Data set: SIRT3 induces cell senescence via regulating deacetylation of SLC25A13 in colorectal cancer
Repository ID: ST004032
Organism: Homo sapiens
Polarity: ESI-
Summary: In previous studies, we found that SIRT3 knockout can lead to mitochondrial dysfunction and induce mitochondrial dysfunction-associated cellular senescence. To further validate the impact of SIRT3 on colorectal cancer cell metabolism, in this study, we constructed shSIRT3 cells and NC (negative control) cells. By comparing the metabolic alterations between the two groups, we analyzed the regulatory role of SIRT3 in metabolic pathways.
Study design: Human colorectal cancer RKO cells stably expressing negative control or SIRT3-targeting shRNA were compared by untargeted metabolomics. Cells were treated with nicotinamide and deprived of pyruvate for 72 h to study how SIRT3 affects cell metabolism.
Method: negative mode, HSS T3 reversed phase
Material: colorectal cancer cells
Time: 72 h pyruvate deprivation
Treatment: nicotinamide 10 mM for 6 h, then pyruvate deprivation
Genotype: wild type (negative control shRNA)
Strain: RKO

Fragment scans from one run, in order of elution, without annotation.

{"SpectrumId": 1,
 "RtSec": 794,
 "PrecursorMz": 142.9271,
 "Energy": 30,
 "ions": [[68.983, 6], [71.012, 8], [78.917, 12], [82.094, 7], [89.013, 8], [98.937, 25], [99.043, 7], [100.038, 8], [100.075, 30], [102.008, 6], [102.054, 10], [113.924, 100], [116.023, 37]]}

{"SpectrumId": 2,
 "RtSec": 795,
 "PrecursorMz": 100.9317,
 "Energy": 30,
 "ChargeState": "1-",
 "ions": [[59.012, 1], [73.027, 1], [83.012, 1], [100.932, 100]]}

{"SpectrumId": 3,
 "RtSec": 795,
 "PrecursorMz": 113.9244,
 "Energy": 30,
 "ions": [[68.385, 1], [97.929, 20], [113.924, 100]]}

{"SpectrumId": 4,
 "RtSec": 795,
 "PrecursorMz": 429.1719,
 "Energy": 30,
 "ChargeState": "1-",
 "ions": [[99.924, 100], [100.924, 5], [100.932, 8], [115.919, 36], [116.927, 63], [425.141, 9], [429.172, 47]]}

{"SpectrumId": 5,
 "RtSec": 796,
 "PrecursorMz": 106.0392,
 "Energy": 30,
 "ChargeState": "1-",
 "ions": [[64.018, 12], [65.013, 21], [67.903, 2], [106.039, 100]]}

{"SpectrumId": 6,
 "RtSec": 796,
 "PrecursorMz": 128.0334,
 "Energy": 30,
 "ions": [[60.016, 1], [82.028, 3], [85.028, 14], [101.022, 4], [128.033, 100]]}

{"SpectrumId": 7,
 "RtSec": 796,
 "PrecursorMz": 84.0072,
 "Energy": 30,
 "ions": [[57.992, 100], [68.954, 17]]}

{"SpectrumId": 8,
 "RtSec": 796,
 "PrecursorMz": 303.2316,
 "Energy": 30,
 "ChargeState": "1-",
 "ions": [[59.012, 7], [67.028, 1], [125.034, 1], [178.973, 1], [203.243, 1], [205.195, 3], [259.241, 11], [260.245, 1], [303.231, 100]]}

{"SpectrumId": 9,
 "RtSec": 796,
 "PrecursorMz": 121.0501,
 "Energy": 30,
 "ions": [[65.997, 5], [67.028, 11], [79.028, 10], [92.023, 4], [93.033, 4], [94.028, 100], [95.023, 8], [108.020, 5], [121.050, 70]]}

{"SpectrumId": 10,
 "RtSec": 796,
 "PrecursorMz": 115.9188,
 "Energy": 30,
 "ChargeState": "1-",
 "ions": [[73.027, 1], [99.924, 20], [100.924, 1], [115.919, 100]]}

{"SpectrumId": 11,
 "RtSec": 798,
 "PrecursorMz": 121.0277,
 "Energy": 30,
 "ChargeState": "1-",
 "ions": [[65.997, 1], [67.028, 1], [94.028, 16], [95.023, 1], [121.028, 100]]}

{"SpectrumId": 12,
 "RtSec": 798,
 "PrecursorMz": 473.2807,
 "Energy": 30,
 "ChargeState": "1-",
 "ions": [[205.159, 1], [267.115, 1], [473.281, 100]]}

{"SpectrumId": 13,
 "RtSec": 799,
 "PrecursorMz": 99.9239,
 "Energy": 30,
 "ions": [[57.033, 1], [58.028, 1], [73.028, 1], [99.924, 100]]}

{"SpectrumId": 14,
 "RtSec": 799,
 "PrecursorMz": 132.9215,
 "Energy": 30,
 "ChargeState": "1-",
 "ions": [[65.013, 5], [100.932, 6], [107.034, 8], [115.919, 100], [116.919, 13], [132.921, 9]]}

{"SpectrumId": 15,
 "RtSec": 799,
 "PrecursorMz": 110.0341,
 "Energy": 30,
 "ions": [[59.012, 39], [65.013, 18], [66.008, 62], [66.033, 13], [68.012, 100], [69.008, 5], [82.039, 5], [110.034, 53]]}

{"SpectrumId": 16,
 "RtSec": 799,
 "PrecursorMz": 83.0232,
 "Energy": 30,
 "ions": [[68.000, 1], [83.023, 100]]}

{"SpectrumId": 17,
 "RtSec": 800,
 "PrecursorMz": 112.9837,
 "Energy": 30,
 "ions": [[68.994, 100], [85.028, 7], [97.929, 55], [112.984, 5]]}

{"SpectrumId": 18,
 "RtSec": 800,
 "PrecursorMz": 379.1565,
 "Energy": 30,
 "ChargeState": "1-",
 "ions": [[99.924, 61], [100.924, 4], [100.932, 8], [115.919, 27], [116.927, 81], [117.927, 6], [375.126, 3], [379.157, 100]]}

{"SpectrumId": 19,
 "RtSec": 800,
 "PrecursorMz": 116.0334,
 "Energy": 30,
 "ions": [[73.028, 7], [99.924, 100], [100.924, 8]]}

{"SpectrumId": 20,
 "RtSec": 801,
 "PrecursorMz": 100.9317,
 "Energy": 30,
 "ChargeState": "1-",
 "ions": [[57.033, 2], [73.028, 2], [74.023, 1], [100.932, 100]]}

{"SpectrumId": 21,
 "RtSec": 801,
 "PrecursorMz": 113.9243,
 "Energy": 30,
 "ions": [[59.012, 1], [97.929, 19], [113.924, 100]]}

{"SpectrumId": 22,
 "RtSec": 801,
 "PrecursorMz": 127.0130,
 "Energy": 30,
 "ions": [[50.018, 5], [69.021, 5], [71.028, 6], [76.904, 5], [82.028, 29], [84.044, 10], [86.023, 7], [99.007, 6], [99.924, 7], [127.013, 100]]}

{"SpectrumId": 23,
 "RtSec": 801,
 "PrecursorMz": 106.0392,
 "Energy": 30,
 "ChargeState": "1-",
 "ions": [[64.018, 12], [65.013, 24], [106.039, 100]]}

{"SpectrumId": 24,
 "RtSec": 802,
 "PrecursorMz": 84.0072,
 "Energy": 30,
 "ions": [[57.992, 72], [68.048, 100], [68.954, 22]]}

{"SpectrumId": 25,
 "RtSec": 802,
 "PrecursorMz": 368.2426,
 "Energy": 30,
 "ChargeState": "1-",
 "ions": [[99.924, 8], [113.095, 6], [123.080, 5], [125.095, 6], [171.101, 41], [178.122, 6], [181.122, 7], [182.117, 20], [185.117, 7], [211.132, 71], [212.136, 5], [222.148, 20], [247.204, 13], [277.216, 5], [291.195, 35], [293.210, 35], [295.227, 100], [296.228, 7], [309.206, 33], [350.235, 5]]}

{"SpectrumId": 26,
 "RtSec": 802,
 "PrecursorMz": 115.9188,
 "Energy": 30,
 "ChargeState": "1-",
 "ions": [[73.028, 1], [99.924, 19], [100.924, 2], [115.919, 100]]}

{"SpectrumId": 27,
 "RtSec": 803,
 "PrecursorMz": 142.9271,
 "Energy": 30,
 "ions": [[65.013, 11], [72.043, 10], [78.917, 9], [81.002, 8], [98.937, 12], [99.043, 21], [100.075, 44], [102.054, 12], [108.956, 8], [113.924, 100], [116.024, 52]]}

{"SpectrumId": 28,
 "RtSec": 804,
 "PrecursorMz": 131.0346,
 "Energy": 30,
 "ions": [[65.013, 27], [67.028, 7], [77.013, 3], [81.044, 2], [87.043, 13], [89.013, 21], [90.008, 7], [91.028, 14], [104.023, 3], [105.044, 4], [113.924, 18], [131.034, 100]]}

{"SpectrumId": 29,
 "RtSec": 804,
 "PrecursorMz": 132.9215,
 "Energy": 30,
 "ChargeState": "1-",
 "ions": [[65.013, 5], [100.932, 6], [107.034, 9], [115.919, 100], [116.919, 14], [132.921, 10]]}

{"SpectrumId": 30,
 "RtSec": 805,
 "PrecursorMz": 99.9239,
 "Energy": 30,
 "ions": [[57.033, 1], [73.028, 1], [99.924, 100]]}

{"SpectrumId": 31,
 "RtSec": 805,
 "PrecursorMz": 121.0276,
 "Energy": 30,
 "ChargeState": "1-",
 "ions": [[65.997, 2], [66.033, 2], [67.028, 2], [69.886, 1], [79.028, 1], [93.033, 1], [94.028, 16], [95.023, 1], [108.020, 1], [121.028, 100]]}

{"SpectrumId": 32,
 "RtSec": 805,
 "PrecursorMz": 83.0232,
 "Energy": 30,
 "ions": [[66.957, 1], [83.023, 100]]}

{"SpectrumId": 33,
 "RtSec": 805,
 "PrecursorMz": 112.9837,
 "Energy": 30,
 "ions": [[68.994, 100], [69.033, 4], [97.929, 35], [112.984, 4]]}

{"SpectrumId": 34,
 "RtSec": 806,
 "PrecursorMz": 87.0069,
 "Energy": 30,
 "ions": [[50.163, 2], [56.739, 2], [59.012, 5], [59.984, 3], [70.574, 4], [74.493, 2], [87.007, 100]]}

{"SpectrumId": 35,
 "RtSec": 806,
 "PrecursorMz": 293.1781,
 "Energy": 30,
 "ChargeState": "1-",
 "ions": [[96.958, 22], [293.178, 100]]}

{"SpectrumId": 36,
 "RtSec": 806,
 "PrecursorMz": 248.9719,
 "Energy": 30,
 "ions": [[61.987, 3], [69.322, 1], [248.972, 100]]}

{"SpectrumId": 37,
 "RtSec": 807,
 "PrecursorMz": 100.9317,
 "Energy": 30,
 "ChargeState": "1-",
 "ions": [[57.033, 1], [59.960, 1], [73.028, 1], [100.932, 100]]}

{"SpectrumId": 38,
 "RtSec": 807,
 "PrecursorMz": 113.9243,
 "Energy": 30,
 "ions": [[59.012, 1], [97.929, 20], [113.924, 100]]}

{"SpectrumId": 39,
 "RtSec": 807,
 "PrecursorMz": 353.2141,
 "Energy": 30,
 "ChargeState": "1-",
 "ions": [[96.958, 12], [122.974, 1], [197.027, 1], [353.210, 100]]}

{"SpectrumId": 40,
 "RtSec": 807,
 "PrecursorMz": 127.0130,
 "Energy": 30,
 "ions": [[82.028, 34], [83.048, 6], [84.044, 7], [85.039, 5], [99.924, 11], [127.013, 100]]}
